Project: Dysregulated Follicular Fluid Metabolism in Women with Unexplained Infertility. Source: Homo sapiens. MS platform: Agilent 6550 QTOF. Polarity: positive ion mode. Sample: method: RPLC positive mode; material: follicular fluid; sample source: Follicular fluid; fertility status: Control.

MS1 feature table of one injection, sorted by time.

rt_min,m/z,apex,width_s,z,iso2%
9.36,282.219,7.7e3,31,-,-
9.36,492.341,7.3e3,27,1,-
9.36,255.209,6.1e3,34,-,-
9.36,570.259,5.8e3,26,-,-
9.36,594.368,5.7e3,29,1,-
9.36,357.296,5.2e3,19,-,-
9.36,560.306,5.1e3,24,-,-
9.36,485.262,4.9e3,24,-,-
9.36,576.275,4.4e3,19,-,-
9.36,352.316,4.1e3,17,-,-
9.36,311.232,3.9e3,32,-,-
9.36,255.228,3.8e3,27,-,-
9.36,287.234,3.5e3,34,-,-
9.36,766.522,3.4e3,29,-,-
9.36,592.332,3.4e3,19,-,-
9.36,450.354,3.2e3,19,-,-
9.36,364.317,3.1e3,19,-,-
9.36,259.240,3.0e3,24,-,-
9.36,285.219,2.6e3,16,-,-
9.36,580.358,2.6e3,27,-,-
9.36,566.356,2.6e3,13,-,-
9.36,596.273,2.4e3,16,-,-
9.36,289.250,2.3e3,11,-,-
9.36,371.327,2.1e3,22,-,-
9.36,326.303,1.8e3,29,-,-
9.36,457.349,1.8e3,19,-,-
9.36,204.079,1.7e3,11,-,-
9.36,529.203,1.4e3,11,-,-
9.41,395.328,1.1e4,20,1,-
9.41,379.285,9.5e3,16,-,-
9.41,395.291,7.0e3,24,1,-
9.41,596.366,6.6e3,27,1,-
9.41,504.437,6.5e3,20,1,-
9.41,232.074,5.8e3,20,-,-
9.41,251.045,5.8e3,20,-,-
9.41,250.084,4.6e3,23,-,-
9.41,288.266,4.2e3,30,-,-
9.41,351.226,4.0e3,20,-,-
9.41,444.381,3.2e3,26,-,-
9.41,361.290,2.9e3,18,-,-
9.41,319.192,2.8e3,22,-,-
9.41,405.296,2.8e3,16,-,-
9.41,277.251,2.5e3,16,-,-
9.41,789.995,2.5e3,11,-,-
9.41,598.448,2.5e3,20,-,-
9.41,602.290,2.5e3,11,-,-
9.41,407.265,2.4e3,11,-,-
9.41,580.290,2.4e3,17,-,-
9.41,279.209,2.4e3,26,-,-
9.41,161.095,2.3e3,13,-,-
9.41,405.346,2.2e3,11,-,-
9.41,123.116,2.2e3,11,-,-
9.41,346.272,2.2e3,11,-,-
9.41,440.313,2.1e3,20,-,-
9.41,129.067,2.0e3,11,-,-
9.41,698.352,2.0e3,11,-,-
9.41,333.237,2.0e3,11,-,-
9.41,271.239,1.9e3,20,-,-
9.41,443.272,1.9e3,14,-,-
9.41,194.116,1.8e3,18,-,-
9.41,658.502,1.7e3,16,-,-
9.41,203.178,1.7e3,16,-,-
9.41,185.131,1.7e3,22,-,-
9.41,323.255,1.7e3,16,-,-
9.41,554.352,1.5e3,11,-,-
9.46,407.313,1.0e4,18,1,-
9.46,419.288,9.2e3,16,1,-
9.46,307.260,8.7e3,26,-,-
9.46,442.368,8.3e3,23,-,-
9.46,464.309,8.3e3,29,1,-
9.46,301.138,8.1e3,23,-,-
9.46,529.327,7.3e3,22,2,-
9.46,504.303,6.8e3,13,-,-
9.46,247.240,5.8e3,30,-,-
9.46,429.296,4.9e3,18,-,-
9.46,271.203,4.2e3,30,-,-
9.46,254.282,3.4e3,16,-,-
9.46,411.285,3.3e3,18,-,-
9.46,411.321,3.2e3,43,-,-
9.46,810.548,2.7e3,32,-,-
9.46,121.100,2.5e3,29,-,-
9.46,425.301,2.3e3,18,-,-
9.46,301.250,2.3e3,11,-,-
9.46,297.286,2.2e3,14,-,-
9.46,642.473,2.2e3,22,-,-
9.46,375.286,2.2e3,14,-,-
9.46,653.295,2.0e3,16,-,-
9.46,412.285,2.0e3,11,-,-
9.46,199.147,1.9e3,27,-,-
9.46,177.162,1.8e3,16,-,-
9.46,107.085,1.8e3,14,-,-
9.46,329.208,1.7e3,18,-,-
9.46,143.085,1.6e3,11,-,-
9.46,348.287,1.6e3,14,-,-
9.46,314.223,1.6e3,29,-,-
9.46,327.201,1.6e3,40,-,-
9.46,257.188,1.5e3,11,-,-
9.46,239.177,1.2e3,14,-,-
9.51,238.251,7.9e3,26,-,-
9.51,452.370,5.3e3,23,1,-
9.51,393.344,5.2e3,23,-,-
9.51,379.251,5.0e3,28,-,-
9.51,391.335,3.5e3,26,-,-
9.51,303.266,3.3e3,33,-,-
9.51,791.004,3.0e3,29,2,-
9.51,328.318,2.9e3,26,-,-
9.51,285.255,2.8e3,28,-,-
9.51,351.284,2.3e3,23,-,-
9.51,590.367,2.2e3,26,-,-
9.51,321.208,2.1e3,16,-,-
9.51,112.047,1.8e3,26,-,-
9.51,300.285,1.8e3,26,-,-
9.51,854.575,1.6e3,16,-,-
9.51,325.248,1.4e3,14,-,-
9.59,318.313,9.3e3,36,1,-
9.59,636.418,6.9e3,43,1,-
9.59,622.402,6.8e3,41,1,-
9.59,608.317,2.7e3,33,-,-
9.59,564.325,2.5e3,33,-,-
9.59,565.382,2.1e3,17,-,-
9.59,291.267,1.9e3,33,-,-
9.59,514.405,1.8e3,16,-,-
9.59,371.225,1.5e3,26,-,-
9.63,598.381,7.6e3,33,1,-
9.63,422.788,2.8e3,23,-,-
9.63,641.445,2.0e3,21,-,-
9.68,466.325,9.3e3,30,1,-
9.68,535.352,4.5e3,33,2,-
9.68,584.468,1.9e3,28,-,-
9.75,281.661,1.0e4,30,2,-
9.75,628.491,1.5e3,21,-,-
9.80,568.371,1.0e4,22,1,-
9.80,411.357,8.2e3,27,-,-
9.80,534.386,8.1e3,31,1,-
9.80,808.027,3.1e3,25,2,-
9.80,797.029,2.9e3,16,2,-
9.80,355.257,2.3e3,22,-,-
9.85,532.369,8.0e3,35,1,-
9.85,564.379,7.6e3,36,-,-
9.85,357.276,6.0e3,40,-,-
9.85,280.261,4.7e3,23,-,-
9.85,608.387,3.4e3,38,1,-
9.85,556.351,2.8e3,22,-,-
9.85,334.305,2.7e3,36,-,-
9.85,676.448,2.6e3,33,-,-
9.85,833.998,2.5e3,20,2,-
9.85,563.380,1.9e3,27,-,-
9.92,409.375,1.0e4,16,1,-
9.92,312.358,8.6e3,20,1,-
9.92,392.350,8.1e3,23,-,-
9.92,598.289,7.5e3,42,-,-
9.92,664.450,7.5e3,40,1,-
9.92,427.318,4.0e3,13,-,-
9.92,299.345,3.2e3,13,-,-
9.92,704.444,2.1e3,17,-,-
9.92,294.158,2.0e3,41,-,-
9.96,381.274,9.5e3,25,-,-
9.96,325.309,8.3e3,31,-,-
9.96,486.445,6.5e3,18,-,-
9.96,565.398,5.9e3,22,-,-
9.96,947.599,4.7e3,13,1,-
9.96,714.383,4.2e3,16,-,-
9.96,319.298,4.2e3,21,-,-
9.96,946.599,3.3e3,13,-,-
9.96,293.281,2.9e3,39,-,-
9.96,309.276,2.5e3,42,-,-
9.96,235.167,2.3e3,44,-,-
9.96,229.195,2.1e3,13,-,-
10.01,113.132,1.0e4,21,-,-
10.01,163.038,8.7e3,34,-,-
10.01,441.331,6.7e3,28,-,-
10.01,423.324,6.0e3,55,-,-
10.01,934.603,5.8e3,11,-,-
10.01,167.033,5.7e3,19,-,-
10.01,560.366,5.6e3,18,-,-
10.01,525.177,5.3e3,15,-,-
10.01,469.384,4.9e3,19,-,-
10.01,675.256,4.7e3,11,-,-
10.01,695.344,4.3e3,11,-,-
10.01,231.208,3.8e3,21,-,-
10.01,662.271,3.6e3,15,-,-
10.01,371.314,3.4e3,11,-,-
10.06,398.238,9.0e3,55,-,-
10.06,710.388,5.8e3,15,-,-
10.06,996.613,5.0e3,12,-,-
10.06,752.398,4.8e3,11,-,-
10.06,560.400,4.6e3,34,-,-
10.06,299.235,3.5e3,21,-,-
10.06,740.315,3.4e3,11,-,-
10.06,716.341,3.2e3,11,-,-
10.10,201.162,1.0e4,30,-,-
10.10,309.312,9.2e3,28,-,-
10.10,219.173,8.7e3,26,-,-
10.10,406.328,8.4e3,18,-,-
10.10,446.370,8.0e3,45,-,-
10.10,268.261,6.3e3,21,-,-
10.10,145.100,5.8e3,51,-,-
10.10,141.069,5.2e3,34,-,-
10.10,561.405,5.1e3,25,-,-
10.10,351.321,4.5e3,21,-,-
10.10,362.316,4.1e3,15,-,-
10.10,356.348,3.6e3,19,-,-
10.10,257.224,3.1e3,15,-,-
10.16,363.169,1.2e4,24,-,-
10.16,518.373,1.1e4,15,-,-
10.16,128.061,9.9e3,51,-,-
10.16,393.286,9.9e3,52,-,-
10.16,449.359,8.7e3,39,-,-
10.16,381.371,7.6e3,30,-,-
10.16,441.371,6.4e3,15,-,-
10.16,389.374,6.3e3,24,-,-
10.16,379.297,5.9e3,24,-,-
10.16,512.424,5.8e3,21,-,-
10.16,159.116,5.6e3,49,-,-
10.16,254.246,5.1e3,18,-,-
10.16,296.292,4.9e3,24,-,-
10.16,240.230,4.7e3,18,-,-
10.16,517.382,4.7e3,18,-,-
10.16,497.276,4.3e3,15,-,-
10.16,459.341,3.3e3,17,-,-
10.21,297.219,1.2e4,61,-,-
10.21,678.466,1.2e4,44,1,-
10.21,444.436,1.2e4,18,-,-
10.21,102.127,1.2e4,54,-,-
10.21,574.379,9.9e3,60,1,-
10.21,379.335,9.8e3,18,-,-
10.21,454.419,8.9e3,24,-,-
10.21,324.214,8.7e3,42,-,-
10.21,519.398,8.7e3,24,-,-
10.21,367.224,7.8e3,15,-,-
10.21,431.347,7.4e3,30,-,-
10.21,442.421,6.7e3,15,-,-
10.21,251.045,6.6e3,18,-,-
10.21,494.417,6.4e3,21,-,-
10.21,514.442,5.8e3,24,-,-
10.21,131.084,5.4e3,42,-,-
10.21,227.177,5.0e3,24,-,-
10.21,572.479,4.8e3,15,-,-
10.21,417.333,4.7e3,36,-,-
10.21,323.326,4.3e3,15,-,-
10.21,382.367,4.0e3,28,-,-
10.21,500.461,4.0e3,13,-,-
10.21,226.215,3.7e3,15,-,-
10.21,528.456,3.7e3,13,-,-
10.21,312.157,3.7e3,38,-,-
10.26,403.354,1.2e4,31,-,-
10.26,368.342,1.1e4,24,-,-
10.26,368.231,1.1e4,21,-,-
10.26,432.235,1.0e4,48,-,-
10.26,415.208,9.3e3,47,-,-
10.26,288.287,9.1e3,58,-,-
10.26,377.373,8.9e3,19,-,-
10.26,404.353,8.4e3,21,-,-
10.26,503.406,8.2e3,27,-,-
10.26,477.391,7.4e3,31,-,-
10.26,475.372,6.1e3,24,-,-
10.26,443.348,5.9e3,21,-,-
10.26,363.323,5.9e3,21,-,-
10.26,450.358,5.6e3,24,-,-
10.26,215.177,5.2e3,34,-,-
10.26,377.343,5.1e3,15,-,-
10.26,407.267,4.9e3,18,-,-
10.26,351.204,4.9e3,58,-,-
10.26,497.429,4.7e3,21,-,-
10.26,455.338,4.1e3,13,-,-
10.31,441.295,1.1e4,18,-,-
10.31,415.353,1.1e4,44,-,-
10.31,498.448,1.1e4,28,1,-
10.31,574.498,1.1e4,18,-,-
10.31,478.387,1.0e4,30,-,-
10.31,545.413,8.8e3,18,-,-
10.31,127.147,8.4e3,15,-,-
10.31,313.213,8.2e3,54,-,-
10.31,547.434,8.2e3,25,-,-
10.31,554.433,7.5e3,22,-,-
10.31,457.362,7.4e3,21,-,-
10.31,463.374,7.3e3,40,-,-
10.31,508.434,7.3e3,18,-,-
10.31,354.339,7.2e3,15,-,-
10.31,223.167,6.9e3,25,-,-
10.31,522.444,6.9e3,15,-,-
10.31,554.474,6.3e3,21,-,-
10.31,461.358,5.8e3,27,-,-
10.31,187.147,5.6e3,36,-,-
10.31,389.338,5.4e3,27,-,-
10.31,476.405,5.3e3,12,-,-
10.31,217.192,4.7e3,36,-,-
10.31,109.064,4.6e3,39,-,-
10.31,608.478,4.2e3,19,-,-
10.31,123.080,4.1e3,55,-,-
10.36,435.343,1.1e4,28,-,-
10.36,610.500,1.1e4,18,-,-
10.36,449.394,1.0e4,24,-,-
10.36,589.440,8.7e3,24,-,-
10.36,472.465,8.6e3,12,-,-
10.36,123.116,7.6e3,30,-,-
10.36,163.147,7.4e3,30,-,-
10.36,654.524,7.4e3,24,-,-
10.36,133.100,6.3e3,45,-,-
10.36,459.377,6.2e3,28,-,-
10.36,433.328,6.0e3,15,-,-
10.36,461.393,6.0e3,30,-,-
10.36,295.224,5.9e3,18,-,-
10.36,177.162,5.6e3,37,-,-
10.36,205.085,5.1e3,51,-,-
10.36,241.193,5.0e3,18,-,-
10.36,571.433,5.0e3,30,-,-
10.36,529.420,4.9e3,24,-,-
10.36,173.131,4.1e3,36,-,-
10.41,119.085,1.2e4,44,-,-
10.41,251.198,1.2e4,27,-,-
10.41,472.433,1.1e4,15,-,-
10.41,600.515,1.1e4,24,-,-
10.41,313.272,1.0e4,21,-,-
10.41,549.449,9.8e3,19,-,-
10.41,586.420,9.5e3,27,1,-
10.41,588.512,9.1e3,27,-,-
10.41,161.131,8.7e3,27,-,-
10.41,382.400,8.6e3,18,-,-
10.41,147.116,8.5e3,33,-,-
10.41,411.428,8.3e3,21,-,-
10.41,135.116,8.1e3,34,-,-
10.41,283.262,8.1e3,69,-,-
10.41,277.214,7.6e3,28,-,-
10.41,413.300,7.4e3,36,-,-
10.41,488.392,7.2e3,18,-,-
10.41,261.219,7.0e3,24,-,-
10.41,121.100,6.6e3,36,-,-
10.41,247.240,6.4e3,15,-,-
10.41,189.162,6.4e3,39,-,-
10.41,548.399,5.9e3,18,-,-
10.41,243.209,5.9e3,15,-,-
10.41,555.441,4.6e3,18,-,-
10.41,117.069,4.6e3,36,-,-
10.41,107.085,4.4e3,31,-,-
10.41,203.178,4.2e3,43,-,-
10.41,431.313,4.1e3,58,-,-
10.46,484.465,1.1e4,21,-,-
10.46,469.360,1.0e4,18,-,-
10.46,395.363,9.8e3,15,-,-
10.46,274.272,9.5e3,51,-,-
10.46,597.444,9.0e3,21,-,-
10.46,860.599,9.0e3,18,-,-
10.46,396.416,8.6e3,25,-,-
10.46,669.489,8.1e3,18,-,-
10.46,606.502,8.0e3,13,-,-
10.46,541.456,7.9e3,24,-,-
10.46,551.325,7.8e3,12,-,-
10.46,149.131,7.6e3,33,-,-
10.46,882.583,7.4e3,15,-,-
10.46,550.475,7.1e3,12,-,-
10.46,175.147,6.3e3,39,-,-
10.46,515.441,6.3e3,12,-,-
10.46,706.497,6.2e3,12,-,-
10.46,517.455,5.8e3,21,-,-
10.46,143.001,5.7e3,61,-,-
10.46,451.410,5.1e3,18,-,-
10.46,463.408,4.8e3,16,-,-
10.53,828.533,1.0e4,23,-,-
10.53,834.580,9.7e3,27,-,-
10.53,848.558,8.3e3,25,-,-
10.53,872.557,8.2e3,21,-,-
10.53,696.570,8.2e3,15,-,-
10.53,470.378,8.0e3,15,-,-
10.53,608.519,7.8e3,21,-,-
10.53,588.438,7.7e3,26,-,-
10.53,553.477,6.7e3,15,-,-
10.53,668.565,6.5e3,18,-,-
10.53,852.533,6.0e3,17,-,-
10.53,584.517,5.8e3,21,-,-
10.53,804.536,5.6e3,12,-,-
10.53,191.178,5.2e3,42,-,-
10.53,694.544,4.7e3,17,-,-
10.53,878.537,4.6e3,12,-,-
10.53,311.194,4.2e3,83,-,-
10.53,526.476,4.1e3,34,-,-
10.56,698.580,1.2e4,15,-,-
10.56,518.488,1.1e4,17,1,-
10.56,410.431,1.1e4,15,-,-
10.56,368.385,1.0e4,36,-,-
10.56,670.474,9.6e3,15,1,-
10.56,630.560,9.2e3,11,-,-
10.56,583.410,8.7e3,19,-,-
10.56,264.266,8.6e3,19,-,-
10.56,654.560,8.1e3,36,-,-
10.56,536.498,6.8e3,15,-,-
10.56,536.466,5.7e3,15,-,-
10.56,686.459,5.3e3,12,-,-
10.56,354.405,5.3e3,12,-,-
10.61,355.281,1.2e4,14,-,-
10.61,656.574,1.1e4,21,-,-
10.61,854.548,1.1e4,21,1,-
10.61,788.537,8.9e3,19,1,-
10.61,856.564,8.9e3,30,1,-
10.61,874.573,8.1e3,22,-,-
10.61,502.492,6.7e3,12,-,-
10.61,755.480,5.8e3,11,-,-
10.61,614.450,5.1e3,14,-,-
10.66,812.537,1.1e4,18,1,-
10.66,708.552,7.8e3,11,-,-
